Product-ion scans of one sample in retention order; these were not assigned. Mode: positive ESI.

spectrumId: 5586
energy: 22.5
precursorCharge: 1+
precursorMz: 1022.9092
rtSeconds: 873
MZ: [88.112, 146.938, 155.939, 225.256, 344.350]
I: [999, 383, 381, 440, 497]

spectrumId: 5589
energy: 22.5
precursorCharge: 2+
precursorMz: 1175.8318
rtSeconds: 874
MZ: [223.064, 225.043, 239.095, 266.999, 281.051, 285.010, 286.010, 299.061, 300.062, 341.018, 355.070, 356.070, 357.070, 359.028, 360.030, 361.027, 371.102, 372.103, 429.089, 430.092, 431.090, 445.122]
I: [48, 104, 38, 39, 93, 251, 45, 341, 90, 41, 999, 364, 146, 452, 156, 46, 183, 38, 320, 103, 51, 95]

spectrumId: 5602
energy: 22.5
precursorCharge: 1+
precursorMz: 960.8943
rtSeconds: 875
MZ: [74.097, 91.234, 102.128]
I: [21, 26, 999]

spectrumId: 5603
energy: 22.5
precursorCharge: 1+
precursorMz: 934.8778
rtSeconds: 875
MZ: [74.097, 102.128]
I: [134, 999]

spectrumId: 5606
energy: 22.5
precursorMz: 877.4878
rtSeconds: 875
MZ: [69.070, 81.070, 83.086, 95.086, 97.101, 109.101, 135.117, 239.237, 265.252, 577.519, 578.523, 603.535, 604.538, 605.551]
I: [22, 31, 37, 51, 29, 34, 22, 36, 82, 999, 457, 371, 185, 22]

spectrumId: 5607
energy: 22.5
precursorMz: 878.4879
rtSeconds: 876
MZ: [69.069, 71.086, 81.070, 83.086, 95.086, 97.101, 109.101, 121.101, 123.117, 135.117, 239.237, 265.253, 266.255, 577.519, 578.523, 579.526, 603.535, 604.538, 605.542, 606.554]
I: [21, 27, 45, 44, 60, 34, 43, 22, 21, 21, 36, 61, 35, 464, 999, 220, 147, 388, 95, 23]

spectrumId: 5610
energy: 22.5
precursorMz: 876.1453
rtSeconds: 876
MZ: [95.086, 239.237, 265.253, 577.519, 603.535, 605.551]
I: [23, 23, 45, 999, 377, 21]

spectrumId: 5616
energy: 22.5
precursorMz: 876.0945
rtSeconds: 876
MZ: [69.070, 71.086, 81.070, 83.085, 95.085, 97.101, 109.101, 121.101, 123.117, 135.117, 239.237, 247.242, 265.252, 575.503, 577.518, 603.534, 605.550]
I: [21, 23, 40, 39, 56, 33, 38, 22, 21, 24, 42, 22, 85, 21, 999, 373, 24]

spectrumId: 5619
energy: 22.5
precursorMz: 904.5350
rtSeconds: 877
MZ: [67.054, 67.060, 69.070, 81.070, 83.085, 95.085, 97.101, 109.101, 111.117, 121.101, 135.117, 247.242, 265.252, 266.256, 339.289, 603.535, 604.538, 605.541]
I: [23, 23, 27, 44, 40, 58, 34, 33, 21, 32, 33, 25, 89, 48, 27, 427, 999, 299]

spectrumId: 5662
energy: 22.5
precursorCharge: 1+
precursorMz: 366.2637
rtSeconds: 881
MZ: [88.112]
I: [999]

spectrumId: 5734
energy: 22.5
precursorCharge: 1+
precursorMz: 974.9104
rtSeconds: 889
MZ: [88.112, 102.128]
I: [999, 595]

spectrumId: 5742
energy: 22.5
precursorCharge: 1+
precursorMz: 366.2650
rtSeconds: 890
MZ: [88.112, 91.235]
I: [999, 54]

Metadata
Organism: Homo sapiens
MS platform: Thermo Q Exactive Orbitrap
This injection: time: 24 h; material: HepG2 cells; strain: HepG2; method: Reversed phase; Acquity CSH C18 (100 x 2.1mm, 1.7um); treatment: untreated control; variable: Control
Dataset: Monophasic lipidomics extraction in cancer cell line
